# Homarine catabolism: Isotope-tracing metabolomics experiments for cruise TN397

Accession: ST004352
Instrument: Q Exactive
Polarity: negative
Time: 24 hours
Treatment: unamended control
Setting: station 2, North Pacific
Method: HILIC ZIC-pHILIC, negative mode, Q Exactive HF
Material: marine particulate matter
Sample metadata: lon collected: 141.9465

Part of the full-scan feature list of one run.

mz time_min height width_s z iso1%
149.0460 9.05 1.6e5 4 - -
160.0620 9.05 1.5e5 5 - -
173.0826 9.05 1.5e5 5 - -
108.0556 9.05 1.4e5 4 - -
119.0241 9.05 1.4e5 5 - -
161.0460 9.05 1.4e5 4 - -
200.0938 9.05 1.4e5 4 - -
116.0244 9.05 1.3e5 6 - -
202.0731 9.05 1.3e5 4 - -
144.0559 9.05 1.3e5 5 - -
173.0461 9.05 1.3e5 5 - -
187.0620 9.05 1.1e5 4 - -
94.0398 9.05 1.1e5 5 - -
151.0618 9.05 1.0e5 5 - -
133.0398 9.05 9.6e4 5 - -
216.0891 9.05 9.3e4 5 - -
190.0730 9.05 9.2e4 5 - -
158.0465 9.05 8.9e4 5 - -
201.0778 9.05 8.8e4 7 - -
152.0457 9.05 8.5e4 17 - -
109.0509 9.05 8.4e4 5 - -
174.0777 9.05 8.3e4 8 - -
123.0190 9.05 8.0e4 10 - -
110.0237 9.05 7.9e4 14 - -
120.0194 9.05 7.6e4 4 - -
137.0459 9.05 7.5e4 6 - -
166.0616 9.05 7.5e4 5 - -
164.0458 9.05 7.4e4 8 - -
138.0300 9.05 7.1e4 5 - -
195.0439 9.05 7.0e4 9 - -
148.0621 9.05 6.5e4 10 - -
186.0434 9.05 6.4e4 11 - -
126.0299 9.05 6.2e4 12 - -
117.0189 9.05 5.6e4 9 - -
203.0933 9.05 5.3e4 16 - -
423.1516 9.05 5.3e4 8 - -
205.0737 9.05 5.0e4 5 - -
84.0273 9.05 4.9e4 14 - -
123.0667 9.05 4.9e4 8 - -
204.0885 9.05 4.8e4 7 - -
142.0402 9.05 4.5e4 20 - -
99.0189 9.06 1.2e5 41 - -
112.9982 9.06 9.7e4 12 - -
96.9210 9.06 8.6e4 13 - -
272.1085 9.06 4.9e4 16 - -
258.0988 9.08 6.6e4 15 - -
182.0584 9.08 6.1e4 14 - -
185.0215 9.08 5.8e4 12 - -
248.0538 9.09 2.6e5 130 - -
288.9091 9.09 5.8e4 29 - -
156.9970 9.11 1.5e5 62 - -
247.0608 9.11 6.0e4 93 - -
208.1101 9.11 5.7e4 16 - -
168.0494 9.11 4.7e4 23 - -
412.1478 9.15 8.6e4 12 - -
196.0646 9.19 1.7e5 101 - -
291.0670 9.19 4.9e4 9 - -
194.0585 9.19 4.7e4 16 - -
289.0699 9.20 1.3e5 12 - -
97.9720 9.22 1.2e5 28 - -
96.9209 9.22 6.5e4 13 - -
94.9240 9.23 3.7e5 7 - -
109.0397 9.25 4.5e5 8 - -
91.0291 9.25 4.0e5 20 - -
61.0166 9.25 3.7e5 6 - -
259.1303 9.25 7.7e4 25 - -
175.0719 9.28 5.9e4 23 - -
76.9869 9.29 1.7e5 8 - -
61.0361 9.29 6.1e4 37 - -
182.0930 9.31 5.3e4 12 - -
188.0926 9.32 5.4e4 17 - -
162.0771 9.35 5.4e4 15 - -
61.0172 9.45 3.1e5 4 - -
61.9982 9.45 5.3e4 19 - -
94.9240 9.46 3.8e5 17 - -
61.0270 9.46 4.7e4 20 - -
122.0350 9.48 1.7e5 24 - -
90.0086 9.48 1.3e5 6 - -
152.9951 9.49 3.2e5 11 - -
61.0173 9.51 2.6e5 6 - -
80.9157 9.54 3.9e5 4 - -
80.0243 9.55 7.0e4 20 - -
114.0550 9.57 1.9e5 12 - -
232.9247 9.57 8.1e4 24 - -
91.0291 9.60 3.5e5 5 - -
180.0660 9.60 8.1e4 23 - -
61.0166 9.62 3.6e5 8 - -
96.9210 9.62 7.2e4 31 - -
282.0847 9.69 8.0e4 12 - -
87.9715 9.71 3.8e5 19 - -
94.9240 9.71 3.5e5 20 - -
318.0615 9.71 1.2e5 12 - -
99.0188 9.71 9.7e4 6 - -
259.9364 9.71 6.3e4 8 - -
131.0008 9.71 4.7e4 34 - -
92.0243 9.72 4.4e5 32 - -
109.0397 9.72 4.2e5 47 1 7
91.0291 9.72 3.6e5 30 - -
89.9686 9.72 2.5e5 21 - -
172.0623 9.72 7.7e4 8 - -
187.0973 9.72 6.1e4 10 - -
200.0935 9.72 4.6e4 11 - -
132.0558 9.74 4.8e5 33 - -
87.9715 9.75 4.4e5 5 - -
150.0552 9.79 5.0e4 12 - -
87.9715 9.85 4.6e5 4 - -
414.1636 9.90 9.9e4 18 1 39
92.0243 9.91 3.7e5 9 - -
450.1403 9.91 2.0e5 17 1 22
143.0454 9.91 8.0e4 12 - -
122.0349 9.93 1.5e5 10 - -
99.0188 9.93 7.7e4 10 - -
105.0183 9.93 6.6e4 15 - -
412.1479 9.93 6.0e4 16 - -
452.1375 9.96 6.4e4 15 - -
149.0449 9.97 9.9e4 18 - -
99.0187 9.97 7.1e4 4 - -
92.0243 9.99 3.9e5 16 1 7
155.0108 9.99 2.5e5 12 - -
61.0174 10.00 1.3e5 5 - -
61.0015 10.00 1.1e5 8 - -
436.4884 10.00 4.5e4 21 - -
61.0167 10.02 2.0e5 13 - -
167.0126 10.05 4.2e5 23 - -
289.0700 10.05 2.8e5 13 - -
202.0405 10.05 1.2e5 13 - -
99.0188 10.05 9.1e4 4 - -
291.0670 10.05 8.8e4 11 - -
166.0635 10.10 1.7e5 12 - -
204.0376 10.10 8.9e4 12 - -
168.0604 10.10 6.1e4 12 - -
277.0867 10.10 5.1e4 9 - -
99.0077 10.11 4.6e4 14 - -
187.0608 10.13 1.1e5 14 - -
97.9720 10.20 1.4e5 76 - -
327.1202 10.23 1.0e5 9 - -
435.4897 10.23 6.3e4 37 - -
517.9904 10.26 8.4e4 28 - -
99.0188 10.26 7.0e4 10 - -
353.9878 10.30 7.0e4 17 - -
128.8912 10.31 3.5e5 69 - -
92.0243 10.31 3.2e5 18 - -
245.1143 10.31 7.5e4 12 - -
154.9931 10.31 4.5e4 12 - -
96.9210 10.33 6.8e4 49 - -
488.4931 10.36 6.6e4 9 - -
225.0168 10.36 4.8e4 16 - -
436.4882 10.37 6.4e4 29 - -
466.9840 10.40 5.7e4 24 - -
299.9859 10.42 1.4e5 33 - -
167.0204 10.42 6.6e4 12 - -
489.4916 10.42 5.8e4 34 - -
695.3340 10.42 5.7e4 22 - -
123.9483 10.43 2.7e5 36 - -
328.4846 10.43 1.4e5 35 - -
464.9869 10.43 1.4e5 21 - -
355.9848 10.43 1.2e5 35 - -
331.4803 10.43 1.0e5 28 - -
437.4869 10.43 6.7e4 18 - -
695.9995 10.43 4.6e4 12 - -
152.9951 10.43 4.5e4 9 - -
302.9812 10.43 4.4e4 17 - -
125.9454 10.45 2.3e5 36 - -
460.9930 10.45 1.2e5 34 - -
250.0490 10.45 7.3e4 103 - -
252.9736 10.45 5.9e4 33 - -
499.6569 10.45 5.0e4 9 - -
352.9892 10.45 4.6e4 34 - -
569.9946 10.45 4.5e4 15 - -
542.4953 10.45 4.5e4 15 - -
409.9867 10.46 1.3e5 34 - -
124.0064 10.46 7.5e4 24 - -
146.9662 10.46 5.0e4 45 - -
490.4900 10.48 7.7e4 22 - -
384.4836 10.48 6.3e4 14 - -
595.4982 10.48 5.8e4 21 - -
498.3258 10.48 4.7e4 14 - -
838.6721 10.48 4.6e4 15 - -
127.0503 10.50 1.5e5 11 - -
598.4939 10.50 4.7e4 29 - -
160.0608 10.51 3.6e5 9 1 8
125.9454 10.51 2.6e5 11 - -
277.0932 10.51 2.1e5 13 1 12
106.9217 10.51 2.0e5 45 - -
154.0268 10.51 6.7e4 11 - -
516.9921 10.51 6.5e4 16 - -
142.0501 10.51 6.4e4 7 - -
383.4850 10.51 6.4e4 25 - -
543.4940 10.51 5.8e4 9 - -
568.9969 10.51 4.9e4 7 - -
462.9902 10.53 1.9e5 34 - -
246.9824 10.53 1.4e5 43 - -
345.1309 10.53 7.9e4 11 - -
358.9806 10.53 7.8e4 35 - -
408.9880 10.53 7.5e4 13 - -
357.9820 10.53 7.2e4 28 - -
622.9979 10.53 6.9e4 17 - -
203.0559 10.53 6.4e4 12 - -
624.9951 10.53 6.4e4 11 - -
544.4921 10.53 5.7e4 9 - -
491.4888 10.53 5.5e4 29 - -
438.4853 10.53 4.8e4 9 - -
837.3412 10.53 4.7e4 20 - -
123.9483 10.54 2.6e5 10 - -
382.4865 10.54 7.4e4 9 - -
147.0667 10.54 7.2e4 10 - -
410.9851 10.54 5.9e4 16 - -
356.9834 10.56 1.8e5 34 - -
270.1118 10.56 5.8e4 9 - -
381.4880 10.56 4.9e4 27 - -
197.9728 10.57 4.7e5 43 - -
301.9829 10.57 2.5e5 41 - -
303.9800 10.57 1.9e5 41 - -
250.9765 10.57 1.7e5 34 - -
354.9862 10.57 1.7e5 28 - -
91.9656 10.57 1.3e5 47 - -
199.9698 10.57 1.2e5 38 - -
305.9772 10.57 1.0e5 28 - -
127.9425 10.57 9.5e4 42 - -
515.9929 10.57 9.5e4 22 - -
461.9915 10.57 9.4e4 11 - -
463.9883 10.57 8.5e4 32 - -
327.4862 10.57 8.1e4 28 - -
110.9158 10.57 7.0e4 41 - -
597.4952 10.57 6.6e4 15 - -
621.9998 10.57 5.8e4 16 - -
836.0093 10.57 4.7e4 20 1 74
332.4788 10.57 4.4e4 7 - -
144.9691 10.59 3.5e5 46 - -
108.9188 10.59 1.9e5 45 - -
329.4832 10.59 1.7e5 28 - -
330.4816 10.59 1.5e5 33 - -
407.9894 10.59 1.0e5 35 - -
411.9837 10.59 8.3e4 21 - -
623.9971 10.59 8.3e4 16 - -
129.0183 10.59 7.6e4 6 - -
596.4968 10.59 6.6e4 27 - -
838.0070 10.59 6.4e4 20 - -
465.9854 10.59 4.5e4 37 - -
184.0069 10.60 2.2e5 293 - -
427.1234 10.60 5.3e4 10 - -
840.0040 10.60 4.6e4 4 - -
694.0025 10.60 4.4e4 6 - -
92.9269 10.65 5.3e5 102 - -
94.9240 10.67 3.7e5 41 - -
146.8659 10.67 9.9e4 32 - -
99.0188 10.67 8.4e4 7 - -
118.0499 10.70 3.5e5 6 - -
110.9250 10.70 2.6e5 21 1 14
126.9026 10.70 7.8e4 13 - -
94.9240 10.71 3.9e5 5 - -
257.9393 10.71 1.9e5 9 - -
112.9982 10.71 1.5e5 105 - -
144.8689 10.71 1.1e5 40 - -
305.0882 10.71 1.1e5 14 - -
134.8826 10.73 1.1e5 5 - -
480.9096 10.73 5.1e4 7 - -
91.0290 10.74 3.6e5 7 - -
155.9104 10.74 2.6e5 4 - -
157.9075 10.74 1.8e5 4 - -
286.9122 10.74 1.5e5 24 - -
92.9588 10.74 1.3e5 8 - -
330.9196 10.74 1.2e5 4 - -
189.0877 10.74 1.2e5 7 - -
181.9656 10.74 1.0e5 9 - -
217.9300 10.74 9.9e4 6 - -
191.0193 10.74 9.3e4 9 - -
162.0767 10.74 9.0e4 6 - -
190.0726 10.74 7.3e4 32 - -
108.9364 10.74 6.2e4 15 - -
100.9700 10.74 5.9e4 17 - -
210.0783 10.74 4.8e4 9 - -
130.9564 10.76 3.7e5 7 - -
134.8938 10.76 3.5e5 8 - -
132.9534 10.76 1.4e5 11 - -
79.9562 10.76 1.4e5 11 - -
136.8907 10.76 1.1e5 6 - -
237.1244 10.76 1.0e5 45 - -
132.8669 10.76 5.8e4 8 - -
97.0183 10.76 5.2e4 20 - -
210.9314 10.78 5.0e5 19 - -
99.0188 10.78 1.3e5 7 - -
209.9339 10.78 1.1e5 18 - -
245.0435 10.78 9.6e4 10 - -
271.0041 10.78 7.6e4 5 - -
378.1080 10.78 7.2e4 7 - -
74.9608 10.78 5.4e4 21 - -
125.0053 10.78 5.2e4 9 - -
214.0798 10.79 6.7e4 14 - -
211.9309 10.79 4.8e4 17 - -
138.0300 10.79 4.4e4 33 - -
61.0175 10.81 4.4e5 7 - -
98.0237 10.81 1.4e5 29 - -
134.0715 10.81 7.2e4 31 - -
96.9184 10.81 6.2e4 13 - -
133.0591 10.81 5.0e4 20 - -
169.8334 10.81 4.7e4 10 - -
167.8360 10.81 4.7e4 7 - -
108.0193 10.82 1.5e5 27 - -
167.0570 10.82 5.7e4 46 - -
228.0697 10.82 5.4e4 13 - -
148.0508 10.84 2.8e5 24 - -
217.0482 10.84 2.3e5 13 - -
111.0553 10.84 1.6e5 22 - -
147.0668 10.84 1.6e5 9 - -
84.0192 10.84 1.4e5 5 - -
173.0826 10.84 8.6e4 20 - -
61.0269 10.84 8.6e4 7 - -
76.0028 10.84 7.9e4 15 - -
123.0190 10.84 7.4e4 15 - -
219.0454 10.84 7.2e4 12 - -
161.0825 10.84 7.2e4 21 - -
140.0457 10.84 6.9e4 21 - -
160.0509 10.84 6.9e4 24 - -
108.0386 10.84 6.6e4 13 - -
184.0623 10.84 5.7e4 13 - -
107.0370 10.84 5.4e4 14 - -
166.0616 10.84 5.3e4 10 - -
151.0617 10.84 5.0e4 11 - -
73.0158 10.84 4.7e4 6 - -
94.0036 10.84 4.5e4 11 - -
330.0612 10.85 9.5e4 16 - -
259.9363 10.85 7.4e4 14 - -
297.9728 10.85 7.2e4 7 - -
88.0393 10.85 5.9e4 14 - -
288.1204 10.87 6.0e4 5 - -
96.9590 10.88 7.3e4 5 - -
139.0505 10.88 4.6e4 14 - -
181.0712 10.90 1.3e5 16 - -
135.9700 10.90 6.0e4 21 - -
195.0506 10.92 2.1e5 11 - -
138.0187 10.92 9.1e4 89 - -
157.0115 10.92 4.4e4 14 - -
137.9397 10.95 5.3e4 11 - -
91.0389 10.95 5.1e4 49 - -
98.0348 10.98 4.9e4 28 - -
95.9750 10.99 2.9e5 15 - -
154.0614 10.99 2.2e5 12 - -
101.0233 10.99 1.8e5 23 - -
321.0497 11.01 1.9e5 12 - -
99.0188 11.01 1.8e5 8 - -
124.0507 11.01 1.6e5 28 - -
165.0399 11.01 1.3e5 18 - -
61.0270 11.01 8.3e4 9 - -
140.9647 11.01 6.4e4 18 - -
288.9092 11.01 6.1e4 27 - -
119.0605 11.01 4.7e4 8 - -
148.9610 11.02 5.4e4 15 - -
179.0344 11.02 5.4e4 6 - -
145.0134 11.04 1.1e5 11 - -
214.0805 11.07 9.4e4 20 - -
194.9056 11.07 8.1e4 20 - -
235.9536 11.07 8.1e4 30 - -
72.0080 11.07 7.6e4 27 - -
155.9462 11.07 7.2e4 15 - -
68.0242 11.07 5.9e4 7 - -
93.0196 11.07 5.3e4 9 - -
96.9837 11.09 1.0e5 31 - -
170.9963 11.10 7.4e4 46 - -
78.9657 11.10 5.6e4 13 - -
92.0243 11.12 5.0e5 37 - -
85.0283 11.12 3.1e5 13 - -
122.0350 11.12 2.4e5 32 - -
164.0458 11.12 5.2e4 7 - -
161.0826 11.12 4.9e4 6 - -
73.0158 11.12 4.9e4 8 - -
280.1042 11.13 2.6e5 9 - -
138.0664 11.15 1.1e5 8 - -
193.0137 11.15 6.6e4 7 - -
171.1384 11.16 5.8e4 43 - -
250.1296 11.16 5.7e4 11 - -
76.0028 11.16 5.7e4 11 - -
165.0775 11.16 5.2e4 13 - -
178.0365 11.18 5.1e4 11 - -
215.0740 11.20 1.2e5 32 - -
72.9920 11.20 1.1e5 17 - -
237.0615 11.20 1.0e5 11 - -
441.0378 11.20 7.1e4 8 - -
286.1068 11.20 6.7e4 16 - -
80.0107 11.20 5.4e4 41 - -
312.1305 11.21 3.2e5 12 - -
101.0597 11.21 2.9e5 86 - -
331.1150 11.21 2.2e5 11 - -
191.0558 11.21 1.3e5 9 - -
82.9598 11.21 5.5e4 43 - -
228.0698 11.23 6.0e4 21 - -
116.0060 11.23 5.2e4 12 - -
122.0349 11.26 1.4e5 4 - -
129.0548 11.26 9.1e4 37 - -
143.0341 11.26 6.4e4 14 - -
93.0003 11.26 5.4e4 35 - -
195.0506 11.27 3.4e5 11 - -
130.0501 11.27 6.9e4 11 - -
173.0450 11.29 5.2e5 8 - -
113.0346 11.29 1.5e5 14 - -
210.0593 11.29 8.5e4 64 - -
129.0297 11.29 5.2e4 41 - -
61.0174 11.30 4.7e5 11 - -
61.0011 11.30 4.0e5 13 - -
127.0503 11.30 1.9e5 11 - -
